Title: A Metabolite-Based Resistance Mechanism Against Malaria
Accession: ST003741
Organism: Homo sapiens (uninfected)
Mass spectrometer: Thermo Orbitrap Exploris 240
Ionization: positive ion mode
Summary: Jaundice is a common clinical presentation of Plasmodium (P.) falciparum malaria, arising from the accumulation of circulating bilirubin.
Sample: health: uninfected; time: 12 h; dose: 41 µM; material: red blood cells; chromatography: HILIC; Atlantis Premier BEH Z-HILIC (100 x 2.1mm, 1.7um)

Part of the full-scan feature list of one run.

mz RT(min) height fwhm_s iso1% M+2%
779.882 17.06 2.4e5 35 - -
799.000 17.06 2.3e5 26 - -
779.974 17.06 1.6e5 11 - -
890.175 17.06 1.6e5 6 - -
848.216 17.06 1.5e5 13 - -
847.105 17.06 1.4e5 6 - -
756.699 17.06 1.3e5 6 - -
799.997 17.08 3.4e5 13 - -
840.722 17.08 3.2e5 17 - -
846.164 17.08 2.6e5 6 - -
850.502 17.08 2.0e5 16 - -
802.472 17.08 1.9e5 21 - -
839.222 17.08 1.7e5 20 - -
845.940 17.08 1.7e5 17 - -
837.387 17.08 1.5e5 7 - -
758.249 17.08 1.3e5 8 - -
98.968 17.08 1.2e5 29 - -
842.888 17.09 2.6e5 24 - -
838.275 17.09 2.4e5 36 - -
93.470 17.09 1.9e5 35 - -
802.419 17.09 1.8e5 10 - -
93.464 17.09 1.4e5 37 - -
896.405 17.09 1.3e5 12 - -
144.065 17.09 8.8e4 5 - -
759.502 17.11 5.8e5 17 - -
723.240 17.11 2.9e5 17 - -
843.110 17.11 2.1e5 18 - -
887.764 17.11 1.6e5 9 - -
759.948 17.11 1.5e5 13 - -
847.218 17.11 1.3e5 10 - -
889.822 17.12 4.2e5 17 - -
889.644 17.12 3.6e5 6 - -
837.887 17.12 3.5e5 6 - -
800.050 17.12 3.2e5 10 - -
844.329 17.12 2.9e5 34 131 -
805.635 17.12 2.6e5 22 - -
794.209 17.12 2.5e5 17 - -
758.500 17.12 2.5e5 20 - -
845.109 17.12 2.0e5 26 - -
893.820 17.12 2.0e5 32 - -
845.885 17.12 1.8e5 17 - -
848.106 17.12 1.8e5 9 - -
840.277 17.14 6.2e5 15 - -
842.167 17.14 4.1e5 5 - -
800.419 17.14 3.8e5 7 - -
838.721 17.14 3.7e5 29 - -
798.947 17.14 3.4e5 7 - -
890.116 17.14 2.9e5 15 - -
799.944 17.14 2.8e5 19 - -
886.410 17.14 2.7e5 4 - -
843.275 17.14 2.5e5 38 - -
837.941 17.14 2.3e5 25 - -
758.051 17.14 2.2e5 9 - -
88.574 17.14 2.1e5 26 - -
888.468 17.14 2.0e5 27 - -
892.529 17.14 1.9e5 17 - -
93.488 17.14 1.9e5 37 - -
896.467 17.14 1.6e5 24 - -
846.997 17.14 1.6e5 18 78 -
858.171 17.14 1.6e5 21 - -
88.556 17.14 1.5e5 33 - -
256.175 17.14 9.8e4 12 - -
88.586 17.14 9.5e4 11 - -
794.578 17.15 3.5e5 9 - -
794.524 17.15 3.0e5 25 - -
796.527 17.15 2.9e5 13 - -
93.476 17.15 2.8e5 31 - -
896.644 17.15 2.7e5 19 - -
190.979 17.15 2.7e5 50 - -
839.386 17.15 2.6e5 8 87 -
841.945 17.15 2.6e5 15 - -
797.842 17.15 2.6e5 39 - -
796.580 17.15 2.5e5 16 - -
76.039 17.15 2.5e5 357 - -
839.442 17.15 2.2e5 28 - -
723.144 17.15 1.9e5 14 91 -
795.367 17.15 1.8e5 13 - -
858.281 17.15 1.6e5 14 - -
225.126 17.15 1.5e5 35 - -
845.662 17.15 1.5e5 12 146 -
760.248 17.15 1.4e5 12 - -
760.297 17.15 1.3e5 5 - -
836.943 17.15 1.2e5 6 175 -
779.244 17.15 1.2e5 6 - -
796.263 17.17 5.7e5 10 - -
759.552 17.17 5.1e5 6 59 -
894.172 17.17 4.4e5 8 - -
842.055 17.17 3.3e5 13 - -
893.937 17.17 3.0e5 9 - -
759.100 17.17 3.0e5 15 - -
758.200 17.17 2.6e5 12 - -
64.016 17.17 2.5e5 45 - -
840.109 17.17 2.4e5 46 - -
882.577 17.17 2.2e5 8 - -
758.451 17.17 2.2e5 11 - -
756.350 17.17 2.0e5 10 - -
847.053 17.17 1.9e5 11 - -
765.403 17.17 1.7e5 8 - -
802.102 17.17 1.7e5 4 - -
845.441 17.17 1.4e5 9 - -
93.501 17.17 1.3e5 30 - -
149.953 17.17 1.2e5 38 - -
88.550 17.17 1.2e5 15 - -
800.366 17.19 3.0e5 10 68 -
894.054 17.19 2.9e5 20 - -
759.703 17.19 2.7e5 13 - -
838.665 17.19 2.6e5 19 165 -
892.411 17.19 2.4e5 18 - -
892.879 17.19 2.2e5 23 - -
843.000 17.19 1.9e5 6 184 -
795.472 17.19 1.9e5 6 - -
714.558 17.19 1.8e5 26 - -
850.558 17.19 1.7e5 19 - -
805.846 17.19 1.6e5 18 - -
839.722 17.19 1.6e5 24 - -
847.274 17.19 1.2e5 13 - -
813.268 17.19 1.1e5 6 - -
794.841 17.20 4.1e5 15 - -
838.053 17.20 3.3e5 9 - -
840.667 17.20 3.1e5 6 - -
857.769 17.20 2.8e5 24 - -
892.939 17.20 2.6e5 28 - -
882.464 17.20 2.4e5 17 - -
887.998 17.20 2.3e5 26 90 -
840.778 17.20 2.3e5 16 - -
93.494 17.20 1.9e5 34 - -
74.060 17.20 1.9e5 382 - -
890.293 17.20 1.9e5 16 - -
837.330 17.20 1.7e5 17 - -
795.419 17.20 1.6e5 9 - -
192.976 17.20 1.6e5 48 - -
895.583 17.20 1.4e5 9 - -
886.996 17.20 1.3e5 8 - -
839.109 17.22 3.6e5 17 - -
794.050 17.22 2.6e5 22 - -
842.945 17.22 2.2e5 18 - -
888.880 17.22 2.0e5 11 - -
714.642 17.22 1.9e5 22 - -
887.526 17.22 1.9e5 9 - -
795.790 17.22 1.6e5 6 - -
885.745 17.22 1.6e5 6 - -
756.600 17.22 1.5e5 9 - -
889.940 17.23 4.2e5 15 - -
894.112 17.23 3.0e5 38 - -
885.632 17.23 2.7e5 4 - -
723.336 17.23 2.6e5 15 - -
837.219 17.23 2.5e5 10 - -
848.165 17.23 2.1e5 13 - -
756.550 17.23 2.0e5 7 - -
893.878 17.23 1.9e5 15 - -
882.409 17.23 1.9e5 16 - -
857.869 17.23 1.9e5 16 - -
756.300 17.23 1.8e5 14 - -
88.568 17.23 1.8e5 36 - -
794.104 17.23 1.7e5 17 - -
836.334 17.23 1.6e5 14 - -
793.209 17.23 1.3e5 6 - -
93.457 17.23 1.0e5 18 - -
796.685 17.25 3.5e5 7 - -
846.718 17.25 2.8e5 17 - -
845.829 17.25 2.5e5 9 - -
885.687 17.25 2.2e5 30 - -
839.165 17.25 1.9e5 9 - -
800.734 17.25 1.9e5 15 - -
151.096 17.25 1.1e5 70 - -
894.348 17.26 4.7e5 4 - -
888.234 17.26 3.0e5 14 - -
723.383 17.26 2.9e5 18 - -
891.354 17.26 2.8e5 11 - -
894.290 17.26 2.6e5 10 - -
760.248 17.26 2.4e5 8 - -
793.894 17.26 2.1e5 8 78 -
888.821 17.26 1.9e5 12 - -
755.048 17.26 1.9e5 6 - -
795.212 17.26 1.8e5 10 - -
688.502 17.26 1.6e5 6 - -
887.407 17.26 1.6e5 17 - -
128.070 17.26 1.2e5 46 - -
779.609 17.28 4.5e5 11 - -
844.274 17.28 3.1e5 18 - -
779.791 17.28 2.9e5 26 - -
794.156 17.28 2.7e5 18 - -
850.448 17.28 2.4e5 10 - -
847.108 17.28 2.1e5 13 - -
802.261 17.28 2.0e5 19 - -
795.525 17.28 2.0e5 13 - -
795.946 17.28 1.4e5 7 - -
144.957 17.28 1.1e5 16 - -
721.335 17.29 5.6e5 19 - -
798.316 17.29 4.5e5 12 - -
723.288 17.29 3.5e5 9 - -
891.469 17.29 2.8e5 29 - -
721.526 17.29 2.7e5 22 - -
842.000 17.29 2.7e5 18 - -
800.260 17.29 2.5e5 7 - -
714.725 17.29 2.5e5 10 - -
796.474 17.29 2.5e5 15 - -
845.052 17.29 2.4e5 11 - -
799.684 17.29 2.4e5 13 - -
843.166 17.29 2.3e5 6 - -
885.522 17.29 2.1e5 6 - -
797.790 17.29 2.1e5 9 - -
893.646 17.29 2.0e5 15 - -
887.173 17.29 2.0e5 13 - -
798.789 17.29 2.0e5 9 - -
838.556 17.29 1.9e5 13 - -
779.974 17.29 1.8e5 4 - -
793.578 17.29 1.6e5 6 - -
760.198 17.29 1.6e5 8 - -
885.351 17.29 1.5e5 9 - -
889.057 17.29 1.4e5 15 - -
88.580 17.29 1.4e5 33 - -
886.408 17.29 1.3e5 8 - -
759.251 17.31 5.4e5 12 - -
839.054 17.31 5.0e5 4 31 -
841.835 17.31 4.2e5 32 - -
850.392 17.31 4.1e5 6 - -
890.351 17.31 3.7e5 16 - -
844.830 17.31 3.7e5 17 - -
721.479 17.31 3.4e5 7 - -
723.431 17.31 3.1e5 10 - -
894.466 17.31 2.9e5 6 - -
799.788 17.31 2.8e5 8 - -
891.645 17.31 2.5e5 37 - -
758.301 17.31 2.2e5 10 - -
850.503 17.31 2.0e5 6 - -
839.554 17.31 1.8e5 15 85 -
888.765 17.31 1.6e5 9 - -
795.263 17.31 1.5e5 10 - -
759.051 17.31 1.4e5 6 - -
845.773 17.31 1.3e5 6 - -
723.097 17.31 1.3e5 9 - -
888.527 17.31 1.3e5 12 - -
98.974 17.31 1.2e5 15 - -
98.981 17.31 9.4e4 13 - -
757.602 17.32 4.9e5 5 - -
844.000 17.32 3.9e5 23 101 -
797.580 17.32 3.8e5 5 59 -
889.468 17.32 2.2e5 32 - -
893.936 17.32 2.0e5 13 - -
795.999 17.32 1.9e5 4 - -
885.464 17.32 1.9e5 14 97 -
802.419 17.32 1.8e5 12 - -
794.946 17.32 1.4e5 7 - -
848.438 17.32 1.3e5 6 - -
131.118 17.32 1.0e5 52 - -
210.110 17.32 9.1e4 12 - -
837.387 17.34 2.1e5 12 - -
839.944 17.34 2.0e5 6 - -
714.893 17.34 2.0e5 7 - -
893.528 17.34 1.4e5 11 - -
838.498 17.34 1.3e5 7 - -
887.468 17.34 1.3e5 7 - -
794.262 17.34 1.3e5 6 - -
793.472 17.34 1.2e5 11 - -
795.053 17.34 1.1e5 7 - -
846.665 17.34 1.1e5 11 - -
90.091 17.34 9.9e4 68 - -
795.578 17.36 2.3e5 7 - -
893.587 17.36 2.1e5 4 - -
843.218 17.36 1.8e5 9 - -
888.410 17.36 1.7e5 25 - -
890.058 17.36 1.5e5 9 - -
846.551 17.36 1.3e5 10 140 -
837.831 17.36 1.2e5 7 - -
838.776 17.37 3.9e5 10 47 -
882.521 17.37 2.2e5 14 - -
798.737 17.37 1.8e5 11 - -
846.719 17.37 1.6e5 11 - -
799.737 17.39 2.0e5 4 - -
887.586 17.39 1.9e5 4 - -
850.112 17.39 1.8e5 15 - -
882.297 17.39 1.5e5 16 108 -
838.443 17.39 1.1e5 7 - -
194.975 17.39 1.1e5 33 - -
79.021 17.39 8.3e4 36 - -
890.118 17.40 1.6e5 5 - -
837.553 17.40 1.6e5 6 - -
892.353 17.40 1.4e5 5 - -
795.106 17.40 1.4e5 7 - -
794.051 17.40 1.3e5 6 - -
800.469 17.40 1.1e5 5 - -
756.350 17.42 8.1e4 9 - -
898.053 17.42 7.2e4 5 - -
368.219 17.42 7.1e4 7 - -
890.294 17.43 1.1e5 9 - -
882.464 17.43 9.8e4 6 - -
125.071 17.43 7.3e4 39 - -
374.301 17.43 6.9e4 59 - -
799.891 17.45 1.3e5 5 - -
800.682 17.45 7.9e4 6 - -
799.944 17.46 1.6e5 4 - -
892.880 17.46 1.4e5 5 71 -
793.947 17.46 1.2e5 7 - -
885.635 17.46 9.4e4 9 - -
839.275 17.46 9.3e4 8 - -
69.045 17.46 7.2e4 51 - -
113.107 17.48 5.2e5 17 - -
139.123 17.48 2.4e5 25 - -
846.943 17.48 9.1e4 5 - -
797.582 17.48 9.1e4 5 - -
800.526 17.48 6.5e4 5 - -
72.081 17.49 2.7e5 34 - -
184.181 17.49 2.3e5 23 - -
157.133 17.49 1.3e5 88 - -
845.163 17.49 7.5e4 5 - -
144.138 17.49 6.9e4 16 - -
167.154 17.51 1.8e5 22 - -
844.942 17.51 1.1e5 6 - -
798.370 17.51 8.5e4 6 - -
143.154 17.54 1.2e5 18 - -
115.123 17.55 5.8e5 14 - -
112.095 17.55 8.7e4 16 - -
117.139 17.55 7.2e4 17 - -
194.117 17.57 3.1e5 19 - -
182.165 17.57 1.3e5 24 - -
116.107 17.57 1.2e5 29 - -
156.149 17.57 9.3e4 17 - -
159.149 17.57 6.8e4 20 - -
75.093 17.58 6.6e4 19 - -
194.117 17.68 2.8e5 47 - -
111.092 18.06 5.6e5 21 - -
111.092 18.19 5.8e5 8 - -
111.092 18.30 5.7e5 6 - -
76.039 18.34 2.3e5 54 - -
111.091 18.40 5.3e5 10 - -
74.097 18.40 2.9e5 4 - -
74.098 18.42 8.6e4 10 - -
114.066 18.50 3.0e5 10 - -
239.149 18.51 2.9e5 596 - -
194.117 18.54 1.4e5 16 - -
111.091 18.59 4.5e5 8 - -
76.039 18.70 2.5e5 19 - -
194.117 18.85 1.4e5 4 - -
60.044 18.90 3.4e5 28 - -
194.117 18.97 1.4e5 6 - -
194.117 19.11 1.5e5 13 - -
194.117 19.33 1.6e5 10 - -
60.044 19.39 4.7e5 33 - -
194.117 19.44 1.6e5 6 - -
111.091 19.50 3.0e5 7 - -
60.044 19.70 4.9e5 13 - -
194.117 19.74 1.6e5 12 - -
194.117 19.80 1.8e5 6 - -
